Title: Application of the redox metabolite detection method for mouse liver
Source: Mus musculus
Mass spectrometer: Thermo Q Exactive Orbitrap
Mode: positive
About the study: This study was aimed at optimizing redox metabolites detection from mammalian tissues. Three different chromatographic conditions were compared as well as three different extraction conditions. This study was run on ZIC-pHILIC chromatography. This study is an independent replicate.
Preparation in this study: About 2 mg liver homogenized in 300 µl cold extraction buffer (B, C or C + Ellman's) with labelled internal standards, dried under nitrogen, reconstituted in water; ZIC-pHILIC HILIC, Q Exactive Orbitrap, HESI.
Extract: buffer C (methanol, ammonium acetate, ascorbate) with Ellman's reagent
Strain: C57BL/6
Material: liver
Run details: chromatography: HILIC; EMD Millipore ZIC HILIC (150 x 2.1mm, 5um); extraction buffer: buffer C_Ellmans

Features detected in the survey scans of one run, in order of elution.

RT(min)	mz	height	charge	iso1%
9.55	448.363	1.6e5	-	-
9.55	204.134	1.3e5	-	-
9.55	347.156	1.1e5	-	-
9.55	397.078	8.6e4	-	-
9.55	365.105	7.2e4	-	-
9.55	74.099	7.1e4	-	-
9.55	500.122	6.4e4	-	-
9.55	361.183	6.2e4	-	-
9.55	403.304	6.2e4	-	-
9.55	731.110	6.1e4	-	-
9.55	420.154	5.6e4	-	-
9.55	329.193	5.2e4	-	-
9.55	296.085	4.9e4	-	-
9.55	725.094	4.9e4	-	-
9.55	522.105	4.7e4	-	-
9.55	374.062	4.6e4	-	-
9.55	588.446	4.0e4	-	-
9.58	144.982	3.0e5	-	-
9.58	384.114	2.2e5	-	-
9.58	276.119	2.1e5	-	-
9.58	198.089	1.3e5	-	-
9.58	333.059	1.1e5	-	-
9.58	131.081	8.4e4	-	-
9.58	332.923	6.4e4	-	-
9.58	416.373	5.9e4	-	-
9.58	234.077	5.6e4	-	-
9.58	518.086	5.5e4	-	-
9.58	301.186	5.4e4	-	-
9.58	272.035	5.3e4	-	-
9.58	190.026	5.0e4	-	-
9.58	157.074	5.0e4	-	-
9.58	182.190	4.6e4	-	-
9.58	96.081	3.3e4	-	-
9.60	146.165	2.1e5	-	-
9.60	148.054	1.6e5	-	-
9.60	489.043	1.2e5	-	-
9.60	192.024	1.2e5	-	-
9.60	703.111	9.7e4	-	-
9.60	156.964	7.3e4	-	-
9.60	101.060	6.6e4	-	-
9.60	483.026	6.2e4	-	-
9.60	184.181	5.6e4	-	-
9.60	559.094	5.5e4	-	-
9.60	183.149	4.9e4	-	-
9.60	227.102	4.8e4	-	-
9.60	148.051	4.4e4	-	-
9.60	256.263	4.0e4	-	-
9.60	209.154	3.9e4	-	-
9.60	265.179	3.7e4	-	-
9.63	227.114	2.4e5	-	-
9.63	333.103	1.8e5	-	-
9.63	175.071	1.6e5	-	-
9.63	337.088	9.7e4	-	-
9.63	148.066	9.3e4	-	-
9.63	392.148	5.6e4	-	-
9.63	336.094	4.2e4	-	-
9.63	156.138	3.9e4	-	-
9.63	141.139	2.9e4	-	-
9.65	332.145	2.0e5	-	-
9.65	148.066	1.7e5	-	-
9.65	252.107	1.6e5	-	-
9.65	570.125	9.8e4	-	-
9.65	113.000	6.6e4	-	-
9.65	227.034	6.3e4	-	-
9.65	881.110	6.2e4	-	-
9.65	192.167	5.8e4	-	-
9.65	131.034	5.6e4	-	-
9.65	304.175	5.5e4	-	-
9.65	684.202	4.4e4	-	-
9.65	468.389	4.1e4	-	-
9.65	190.977	4.0e4	-	-
9.68	859.129	2.0e5	-	-
9.68	238.045	1.9e5	-	-
9.68	548.142	1.6e5	-	-
9.68	149.057	1.1e5	-	-
9.68	145.061	9.5e4	-	-
9.68	562.094	7.9e4	-	-
9.68	471.104	6.5e4	-	-
9.68	380.241	4.9e4	-	-
9.68	141.051	4.9e4	-	-
9.68	758.568	4.5e4	-	-
9.68	150.076	4.2e4	-	-
9.68	333.047	4.1e4	-	-
9.68	585.034	3.9e4	-	-
9.68	154.045	3.6e4	-	-
9.68	196.039	3.0e4	-	-
9.70	569.061	2.3e5	-	-
9.70	154.074	1.9e5	-	-
9.70	543.023	1.6e5	-	-
9.70	278.123	1.5e5	-	-
9.70	161.128	1.2e5	-	-
9.70	549.033	9.4e4	-	-
9.70	328.057	8.3e4	-	-
9.70	371.315	7.7e4	-	-
9.70	564.106	7.1e4	-	-
9.70	538.134	6.7e4	-	-
9.70	220.081	6.6e4	-	-
9.70	178.071	6.5e4	-	-
9.70	401.239	6.5e4	-	-
9.70	245.113	6.2e4	-	-
9.70	247.092	6.2e4	-	-
9.70	115.123	5.8e4	-	-
9.70	167.154	4.9e4	-	-
9.70	160.072	4.1e4	-	-
9.70	229.235	3.8e4	-	-
9.72	204.123	2.9e5	-	-
9.72	205.053	2.9e5	-	-
9.72	592.137	2.2e5	-	-
9.72	529.046	1.7e5	1	28
9.72	266.123	1.7e5	-	-
9.72	198.053	1.7e5	-	-
9.72	130.061	1.4e5	-	-
9.72	264.107	1.4e5	-	-
9.72	145.050	1.4e5	-	-
9.72	172.072	1.3e5	-	-
9.72	476.394	1.0e5	-	-
9.72	208.118	9.3e4	-	-
9.72	488.358	6.7e4	-	-
9.72	155.107	4.9e4	-	-
9.72	127.039	4.4e4	-	-
9.72	306.119	3.5e4	-	-
9.75	202.071	1.5e5	-	-
9.75	148.067	1.5e5	-	-
9.75	582.060	1.2e5	-	-
9.75	142.123	5.5e4	-	-
9.75	280.105	3.8e4	-	-
9.77	838.150	1.6e5	1	50
9.77	246.097	1.2e5	-	-
9.77	164.092	6.1e4	-	-
9.77	85.028	5.1e4	-	-
9.80	710.116	2.5e5	1	33
9.80	720.124	1.9e5	1	36
9.80	516.152	1.5e5	-	-
9.80	90.055	1.4e5	-	-
9.80	543.024	1.4e5	-	-
9.80	399.346	7.5e4	-	-
9.80	246.156	6.7e4	-	-
9.80	76.459	6.5e4	-	-
9.80	158.045	6.2e4	-	-
9.80	76.458	6.2e4	-	-
9.80	113.060	6.2e4	-	-
9.80	71.073	6.1e4	-	-
9.80	464.144	4.3e4	-	-
9.82	184.060	2.0e5	-	-
9.82	86.096	1.4e5	-	-
9.82	264.047	9.9e4	-	-
9.82	177.033	7.1e4	-	-
9.82	340.027	7.0e4	-	-
9.82	222.029	5.2e4	-	-
9.82	74.024	4.6e4	-	-
9.82	135.080	4.0e4	-	-
9.85	358.116	1.5e5	-	-
9.85	111.092	1.5e5	-	-
9.85	274.103	1.1e5	-	-
9.85	126.266	1.1e5	-	-
9.85	176.055	8.9e4	-	-
9.85	504.768	8.5e4	-	-
9.85	101.096	7.2e4	-	-
9.85	156.042	6.7e4	-	-
9.85	505.378	6.4e4	-	-
9.85	192.138	6.3e4	-	-
9.87	376.026	3.6e5	1	22
9.87	965.099	2.1e5	1	54
9.87	250.093	1.8e5	-	-
9.87	88.039	1.7e5	-	-
9.87	442.037	1.4e5	-	-
9.87	272.999	1.4e5	-	-
9.87	263.049	9.4e4	-	-
9.87	104.107	7.4e4	-	-
9.87	340.988	7.1e4	-	-
9.87	401.151	6.9e4	-	-
9.87	264.054	5.7e4	-	-
9.87	743.144	5.3e4	-	-
9.87	71.572	5.0e4	-	-
9.87	71.571	4.6e4	-	-
9.87	201.087	3.9e4	-	-
9.90	116.107	1.4e5	-	-
9.90	116.034	1.3e5	-	-
9.90	364.072	1.3e5	-	-
9.90	270.097	9.6e4	-	-
9.90	80.973	4.7e4	-	-
9.90	100.988	4.4e4	-	-
9.90	91.769	4.4e4	-	-
9.90	294.227	4.3e4	-	-
9.90	183.734	4.0e4	-	-
9.92	378.068	2.8e5	-	-
9.92	184.086	2.8e5	-	-
9.92	302.063	2.3e5	-	-
9.92	184.089	1.9e5	-	-
9.92	113.107	1.5e5	-	-
9.92	239.148	6.1e4	-	-
9.92	234.185	5.8e4	-	-
9.92	139.057	5.7e4	-	-
9.92	361.365	4.9e4	-	-
9.95	250.998	3.3e5	-	-
9.95	306.058	2.4e5	-	-
9.95	155.010	1.9e5	-	-
9.95	932.097	1.7e5	-	-
9.95	356.086	1.3e5	-	-
9.95	184.102	1.3e5	-	-
9.95	113.071	9.5e4	-	-
9.95	251.994	8.7e4	-	-
9.95	316.115	6.6e4	-	-
9.95	114.055	6.5e4	-	-
9.95	472.339	4.8e4	-	-
9.97	190.047	3.1e5	-	-
9.97	284.052	2.6e5	-	-
9.97	97.991	1.9e5	-	-
9.97	253.008	1.8e5	-	-
9.97	388.998	1.5e5	-	-
9.97	491.032	1.3e5	1	23
9.97	89.060	1.2e5	-	-
9.97	829.104	1.1e5	-	-
9.97	353.020	9.1e4	-	-
9.97	611.102	8.7e4	-	-
9.97	258.984	8.0e4	-	-
9.97	176.962	7.8e4	-	-
9.97	382.981	6.7e4	-	-
9.97	450.005	6.3e4	-	-
10.00	367.016	3.5e5	-	-
10.00	204.123	2.8e5	-	-
10.00	622.033	2.1e5	-	-
10.00	305.134	2.0e5	-	-
10.00	855.065	1.8e5	-	-
10.00	120.065	1.7e5	-	-
10.00	292.102	1.2e5	-	-
10.00	600.050	1.1e5	-	-
10.00	199.017	1.0e5	-	-
10.00	145.061	9.7e4	-	-
10.00	475.094	8.5e4	-	-
10.00	554.994	7.9e4	-	-
10.00	492.405	7.4e4	-	-
10.00	304.299	6.4e4	-	-
10.00	144.102	6.1e4	-	-
10.00	458.178	5.7e4	-	-
10.00	226.180	5.6e4	-	-
10.00	425.021	5.3e4	-	-
10.00	374.143	4.5e4	-	-
10.00	296.056	4.4e4	-	-
10.00	151.112	4.2e4	-	-
10.03	310.113	3.4e5	-	-
10.03	97.028	2.9e5	-	-
10.03	336.140	1.4e5	-	-
10.03	468.016	8.8e4	-	-
10.03	482.198	8.6e4	-	-
10.03	272.980	7.1e4	-	-
10.03	131.162	5.2e4	-	-
10.03	428.066	5.1e4	-	-
10.03	275.052	4.0e4	-	-
10.03	167.106	3.1e4	-	-
10.07	519.039	3.1e5	-	-
10.07	752.071	2.6e5	-	-
10.07	335.063	2.4e5	-	-
10.07	360.149	2.4e5	-	-
10.07	339.069	1.6e5	-	-
10.07	216.985	1.2e5	-	-
10.07	774.053	1.1e5	-	-
10.07	545.461	9.0e4	-	-
10.07	559.095	6.6e4	-	-
10.07	415.042	5.4e4	-	-
10.07	164.055	4.4e4	-	-
10.07	664.462	4.4e4	-	-
10.07	506.014	4.2e4	-	-
10.07	232.037	4.2e4	-	-
10.07	369.428	4.0e4	-	-
10.07	832.037	3.8e4	-	-
10.10	213.016	3.1e5	-	-
10.10	422.036	2.8e5	-	-
10.10	649.078	2.7e5	-	-
10.10	671.061	2.5e5	1	24
10.10	196.073	2.2e5	-	-
10.10	342.069	1.3e5	-	-
10.10	572.488	1.3e5	-	-
10.10	370.100	1.2e5	-	-
10.10	625.114	1.1e5	-	-
10.10	210.061	1.1e5	-	-
10.10	426.100	8.0e4	-	-
10.10	376.144	7.6e4	-	-
10.10	508.108	6.4e4	-	-
10.10	296.064	5.5e4	-	-
10.10	210.196	4.4e4	-	-
10.10	182.165	4.4e4	-	-
10.10	758.567	4.1e4	-	-
10.10	337.040	2.8e4	-	-
10.10	150.027	2.7e4	-	-
10.14	405.009	3.5e5	-	-
10.14	188.055	2.9e5	-	-
10.14	132.077	2.3e5	-	-
10.14	305.134	2.2e5	-	-
10.14	168.065	1.5e5	-	-
10.14	126.055	1.4e5	-	-
10.14	932.126	1.3e5	-	-
10.14	142.050	1.2e5	-	-
10.14	954.106	1.0e5	-	-
10.14	192.050	1.0e5	-	-
10.14	112.050	9.8e4	-	-
10.14	315.058	9.3e4	-	-
10.14	291.118	8.0e4	-	-
10.14	729.044	6.9e4	-	-
10.14	388.181	6.6e4	-	-
10.14	240.096	6.2e4	-	-
10.14	646.040	5.7e4	-	-
10.14	426.991	5.6e4	-	-
10.14	360.060	5.4e4	-	-
10.14	131.053	5.3e4	-	-
10.14	405.107	5.2e4	-	-
10.14	134.081	5.1e4	-	-
10.14	653.146	5.0e4	-	-
10.14	206.079	4.7e4	-	-
10.14	264.039	4.3e4	-	-
10.14	420.162	4.0e4	-	-
10.14	465.377	3.9e4	-	-
10.14	96.044	3.5e4	-	-
10.18	381.100	1.1e5	-	-
10.18	369.007	9.3e4	-	-
10.18	162.087	3.4e4	-	-
10.21	511.097	2.4e5	1	15
10.21	182.058	9.6e4	-	-
10.21	227.064	9.0e4	-	-
10.21	324.059	6.4e4	-	-
10.21	428.176	6.3e4	-	-
10.21	273.119	6.2e4	-	-
10.21	110.071	3.8e4	-	-
10.21	361.153	3.2e4	-	-
10.21	141.091	3.1e4	-	-
10.25	172.072	2.3e5	-	-
10.25	260.053	2.2e5	-	-
10.25	652.052	1.9e5	-	-
10.25	191.066	1.8e5	-	-
10.25	450.158	8.8e4	-	-
10.25	280.103	8.7e4	-	-
10.25	394.127	7.4e4	-	-
10.25	282.118	7.2e4	-	-
10.25	214.969	5.5e4	-	-
10.25	157.080	5.1e4	-	-
10.25	245.061	5.0e4	-	-
10.25	664.462	4.6e4	-	-
10.25	360.129	4.0e4	-	-
10.25	178.123	3.5e4	-	-
10.25	157.134	3.2e4	-	-
10.25	421.321	3.2e4	-	-
10.25	115.112	2.9e4	-	-
10.25	151.112	2.8e4	-	-
10.29	231.097	3.5e5	-	-
10.29	365.105	3.0e5	1	16
10.29	255.008	1.1e5	-	-
10.29	472.001	5.9e4	-	-
10.29	158.056	5.3e4	-	-
10.29	282.035	5.0e4	-	-
10.29	255.064	4.5e4	-	-
10.29	357.055	4.4e4	-	-
10.29	381.079	4.4e4	-	-
10.29	416.373	4.3e4	-	-
10.29	370.052	3.5e4	-	-
10.29	251.034	2.9e4	-	-
10.29	372.066	2.7e4	-	-
10.32	262.103	3.4e5	1	9
10.32	439.142	2.0e5	1	20
10.32	332.156	7.7e4	-	-
10.32	213.048	7.0e4	-	-
10.32	236.998	5.7e4	-	-
10.32	156.987	5.5e4	-	-
10.32	451.007	4.1e4	-	-
10.32	144.987	3.8e4	-	-
10.32	265.179	3.2e4	-	-
10.32	776.081	2.8e4	-	-
10.36	174.998	8.9e4	-	-
10.36	231.026	8.5e4	-	-
10.36	187.071	6.6e4	-	-
10.36	241.049	6.1e4	-	-
10.36	284.085	6.1e4	-	-
10.36	174.992	3.6e4	-	-
10.36	209.154	3.1e4	-	-
10.36	369.428	2.9e4	-	-
10.40	364.121	3.6e5	-	-
10.40	393.018	1.7e5	-	-
10.40	146.165	1.7e5	-	-
10.40	275.171	1.6e5	-	-
10.40	139.018	1.3e5	-	-
10.40	697.101	1.1e5	-	-
10.40	126.103	7.8e4	-	-
10.40	868.138	7.3e4	-	-
10.40	128.954	7.0e4	-	-
10.40	343.142	6.3e4	-	-
10.40	436.142	5.6e4	-	-
10.40	141.051	5.6e4	-	-
10.40	719.082	5.6e4	-	-
10.40	387.010	4.9e4	-	-
10.40	238.074	4.0e4	-	-
10.40	427.032	3.8e4	-	-
10.40	233.042	3.7e4	-	-
10.40	233.067	3.7e4	-	-
10.40	243.965	3.1e4	-	-
10.40	357.283	3.1e4	-	-
10.40	129.139	3.0e4	-	-
10.40	394.112	2.8e4	-	-
10.43	299.121	2.1e5	-	-
10.43	235.092	1.4e5	-	-
10.43	262.151	1.3e5	-	-
10.43	292.114	1.2e5	-	-
